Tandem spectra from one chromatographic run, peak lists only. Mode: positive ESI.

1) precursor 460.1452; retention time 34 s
peak 425.1042 I=1.00
peak 407.0927 I=0.90
peak 379.1004 I=0.74
peak 361.0894 I=0.53
peak 333.0974 I=0.45
peak 419.0916 I=0.39
peak 443.1149 I=0.38
peak 397.1124 I=0.36
peak 389.0820 I=0.32
peak 315.0868 I=0.29
peak 287.0917 I=0.28
peak 389.1242 I=0.25
peak 361.1284 I=0.25
peak 407.1383 I=0.23
peak 343.0803 I=0.22
peak 343.1178 I=0.20
peak 365.0874 I=0.20
peak 379.1403 I=0.20

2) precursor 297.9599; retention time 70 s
peak 274.9441 I=1.00
peak 256.9335 I=0.37
peak 263.1281 I=0.07
peak 281.1387 I=0.07
peak 281.1053 I=0.04
peak 235.1323 I=0.04
peak 280.1558 I=0.03
peak 279.9158 I=0.03
peak 217.1221 I=0.03
peak 244.9358 I=0.03
peak 245.1176 I=0.03
peak 280.1220 I=0.02
peak 263.0924 I=0.02
peak 262.9467 I=0.02

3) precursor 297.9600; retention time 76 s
peak 274.9442 I=1.00
peak 256.9335 I=0.36
peak 279.9151 I=0.10
peak 128.9536 I=0.05
peak 263.1278 I=0.03
peak 281.1394 I=0.02

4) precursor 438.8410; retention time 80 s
peak 438.8416 I=1.00
peak 420.8307 I=0.18
peak 128.9534 I=0.06
peak 360.8617 I=0.03
peak 422.1925 I=0.02
peak 422.1454 I=0.02
peak 358.1692 I=0.02
peak 398.1661 I=0.02
peak 327.7418 I=0.02
peak 377.0978 I=0.02
peak 376.8817 I=0.02
peak 173.1333 I=0.01

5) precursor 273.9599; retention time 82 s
peak 256.9336 I=1.00
peak 230.1357 I=0.10
peak 273.9603 I=0.09
peak 256.0982 I=0.05
peak 256.1342 I=0.04
peak 239.1288 I=0.03
peak 187.0952 I=0.03
peak 233.0908 I=0.02
peak 239.0901 I=0.02
peak 228.1396 I=0.02
peak 110.0601 I=0.02
peak 238.9250 I=0.02

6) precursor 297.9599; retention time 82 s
peak 274.9442 I=1.00
peak 256.9335 I=0.33
peak 279.9155 I=0.10
peak 128.9534 I=0.05
peak 281.1389 I=0.03
peak 257.0998 I=0.03
peak 263.1281 I=0.03

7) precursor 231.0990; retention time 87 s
peak 231.0961 I=1.00
peak 128.9535 I=0.07
peak 213.1046 I=0.07
peak 171.0438 I=0.04
peak 187.1227 I=0.03
peak 213.1227 I=0.02
peak 146.9250 I=0.02
peak 185.1080 I=0.02
peak 151.1781 I=0.01

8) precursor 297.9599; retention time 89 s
peak 274.9442 I=1.00
peak 256.9335 I=0.35
peak 279.9158 I=0.06
peak 281.1393 I=0.04
peak 263.1295 I=0.03
peak 128.9538 I=0.02

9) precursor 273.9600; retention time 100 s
peak 256.9336 I=1.00
peak 273.9603 I=0.08
peak 256.1338 I=0.06
peak 256.0977 I=0.05
peak 239.1276 I=0.04
peak 110.0600 I=0.03
peak 221.1177 I=0.03

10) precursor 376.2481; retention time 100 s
peak 376.2499 I=1.00
peak 334.9109 I=0.81
peak 352.9216 I=0.43
peak 316.9005 I=0.41
peak 234.1489 I=0.34
peak 339.8819 I=0.14
peak 357.8918 I=0.11
peak 335.1468 I=0.10
peak 204.1745 I=0.09
peak 358.1680 I=0.06
peak 335.1103 I=0.05
peak 298.8895 I=0.03
peak 358.1304 I=0.03
peak 273.1462 I=0.02
peak 140.1430 I=0.02
peak 341.1252 I=0.02
peak 357.9271 I=0.02
peak 359.1147 I=0.02

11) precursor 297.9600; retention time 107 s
peak 274.9442 I=1.00
peak 256.9336 I=0.36
peak 186.1124 I=0.11
peak 280.1911 I=0.08
peak 281.1417 I=0.07
peak 263.1278 I=0.06
peak 126.0551 I=0.06
peak 264.1230 I=0.05
peak 168.1019 I=0.04
peak 235.1321 I=0.04
peak 279.9152 I=0.04
peak 257.0997 I=0.03
peak 217.1222 I=0.02
peak 280.1594 I=0.02
peak 281.1083 I=0.02

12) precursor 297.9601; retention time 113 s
peak 274.9442 I=1.00
peak 256.9336 I=0.38
peak 164.1070 I=0.10
peak 281.1383 I=0.09
peak 263.1283 I=0.08
peak 186.1127 I=0.07
peak 264.1232 I=0.07
peak 235.1333 I=0.04
peak 239.1402 I=0.04
peak 280.1910 I=0.03
peak 126.0548 I=0.03
peak 217.1234 I=0.03
peak 168.1020 I=0.03
peak 279.9154 I=0.03
peak 245.1177 I=0.03
peak 280.1581 I=0.02

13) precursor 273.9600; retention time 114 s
peak 256.9334 I=1.00
peak 273.9600 I=0.09
peak 256.1337 I=0.07
peak 239.1279 I=0.06
peak 256.0984 I=0.05
peak 228.1027 I=0.05
peak 193.1226 I=0.04
peak 230.1538 I=0.04
peak 238.9228 I=0.03
peak 197.1169 I=0.03
peak 242.0825 I=0.03
peak 211.1332 I=0.03
peak 257.1389 I=0.03
peak 221.1176 I=0.03
peak 228.1384 I=0.02
peak 81.0699 I=0.02
peak 239.0917 I=0.02
peak 123.0811 I=0.02

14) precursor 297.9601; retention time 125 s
peak 274.9442 I=1.00
peak 256.9335 I=0.35
peak 281.1410 I=0.09
peak 263.1275 I=0.06
peak 235.1325 I=0.05
peak 217.1223 I=0.04
peak 245.1161 I=0.03
peak 281.1075 I=0.02
peak 262.9470 I=0.02

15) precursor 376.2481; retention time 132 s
peak 376.2495 I=1.00
peak 334.9109 I=0.36
peak 352.9215 I=0.20
peak 316.9002 I=0.19
peak 234.1488 I=0.10
peak 358.2055 I=0.08
peak 357.8927 I=0.04
peak 335.1473 I=0.04
peak 339.8820 I=0.04
peak 359.1514 I=0.03
peak 204.1748 I=0.03
peak 335.1159 I=0.03
peak 326.1748 I=0.02
peak 358.1595 I=0.02
peak 341.1371 I=0.02
peak 340.1578 I=0.01
peak 357.9292 I=0.01
peak 298.8889 I=0.01

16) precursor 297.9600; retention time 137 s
peak 274.9442 I=1.00
peak 256.9336 I=0.34
peak 281.1410 I=0.11
peak 257.0995 I=0.09
peak 263.1280 I=0.09
peak 235.1323 I=0.08
peak 239.1378 I=0.06
peak 164.1070 I=0.05
peak 217.1221 I=0.04
peak 245.1166 I=0.03
peak 280.1912 I=0.03
peak 280.1566 I=0.03
peak 279.9152 I=0.02
peak 256.1662 I=0.02

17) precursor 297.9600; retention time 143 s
peak 274.9442 I=1.00
peak 256.9335 I=0.38
peak 87.0441 I=0.20
peak 281.1407 I=0.10
peak 263.1269 I=0.09
peak 235.1329 I=0.05
peak 175.0966 I=0.04
peak 217.1224 I=0.04
peak 226.1797 I=0.03
peak 245.1177 I=0.03
peak 280.1635 I=0.03
peak 171.1148 I=0.02
peak 189.1270 I=0.02

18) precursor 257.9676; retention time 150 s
peak 234.9515 I=1.00
peak 257.9676 I=0.17
peak 252.9622 I=0.09
peak 216.9554 I=0.03

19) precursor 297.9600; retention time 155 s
peak 274.9442 I=1.00
peak 256.9336 I=0.36
peak 281.1425 I=0.07
peak 263.1273 I=0.05
peak 280.1585 I=0.03
peak 235.1317 I=0.03
peak 217.1225 I=0.02
peak 230.1377 I=0.02
peak 281.1080 I=0.02

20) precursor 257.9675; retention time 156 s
peak 234.9515 I=1.00
peak 257.9676 I=0.17
peak 252.9622 I=0.09
peak 216.9558 I=0.03

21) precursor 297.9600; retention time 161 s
peak 274.9440 I=1.00
peak 256.9334 I=0.36
peak 281.1411 I=0.09
peak 263.1267 I=0.06
peak 217.1229 I=0.03
peak 280.1577 I=0.03
peak 245.1178 I=0.03
peak 280.1909 I=0.02
peak 84.0808 I=0.02

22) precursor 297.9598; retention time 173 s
peak 274.9441 I=1.00
peak 256.9335 I=0.34
peak 186.1124 I=0.13
peak 280.1907 I=0.07
peak 126.0549 I=0.06
peak 168.1018 I=0.06
peak 281.1461 I=0.05
peak 263.1288 I=0.04
peak 95.0853 I=0.02

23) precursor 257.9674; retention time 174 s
peak 234.9514 I=1.00
peak 257.9674 I=0.17
peak 252.9620 I=0.09
peak 216.9554 I=0.02

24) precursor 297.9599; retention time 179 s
peak 274.9442 I=1.00
peak 256.9336 I=0.35
peak 235.1692 I=0.16
peak 179.1065 I=0.12
peak 263.1641 I=0.09
peak 281.1455 I=0.07
peak 263.1286 I=0.04
peak 280.1557 I=0.02
peak 245.1170 I=0.02
peak 297.9604 I=0.02

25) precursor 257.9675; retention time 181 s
peak 234.9514 I=1.00
peak 257.9674 I=0.17
peak 252.9621 I=0.09
peak 216.9554 I=0.02

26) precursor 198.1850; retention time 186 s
peak 174.9848 I=1.00
peak 123.0803 I=0.18
peak 156.9743 I=0.06
peak 181.1221 I=0.05
peak 179.9899 I=0.05
peak 122.0963 I=0.02

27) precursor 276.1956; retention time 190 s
peak 234.9514 I=1.00
peak 276.1955 I=0.89
peak 257.9674 I=0.19
peak 252.9609 I=0.10
peak 235.9512 I=0.07
peak 258.9679 I=0.04
peak 258.9302 I=0.02

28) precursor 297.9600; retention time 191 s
peak 274.9441 I=1.00
peak 256.9335 I=0.34
peak 136.0617 I=0.16
peak 281.1469 I=0.07
peak 263.1284 I=0.03

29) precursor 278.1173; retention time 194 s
peak 278.1168 I=1.00
peak 200.0705 I=0.35
peak 236.9483 I=0.11
peak 260.1270 I=0.06
peak 259.9657 I=0.03
peak 260.1639 I=0.02
peak 127.0541 I=0.02
peak 261.1253 I=0.02
peak 254.9588 I=0.01
peak 131.0493 I=0.01
peak 237.1232 I=0.01
peak 233.1289 I=0.01
peak 250.0757 I=0.01
peak 218.1174 I=0.01
peak 216.9529 I=0.01
peak 100.1124 I=0.01
peak 216.1383 I=0.01
peak 91.0546 I=0.01

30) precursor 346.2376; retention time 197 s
peak 346.2378 I=1.00
peak 328.1599 I=0.03
peak 305.1396 I=0.02
peak 311.1501 I=0.01
peak 305.1008 I=0.01
peak 314.1762 I=0.01
peak 328.1950 I=0.01
peak 293.1400 I=0.01
peak 314.1424 I=0.01
peak 329.1526 I=0.01
peak 328.2254 I=0.01
peak 177.0902 I=0.01
peak 107.0856 I=0.01
peak 311.1135 I=0.01

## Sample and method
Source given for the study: environmental samples
Mass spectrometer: Q Exactive
Method: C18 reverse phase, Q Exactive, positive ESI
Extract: solid phase extraction (PPL), methanol
Material: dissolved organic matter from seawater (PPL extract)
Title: Lab ETNP 2017 and 2018
Keywords: DOM, marine metabolomes
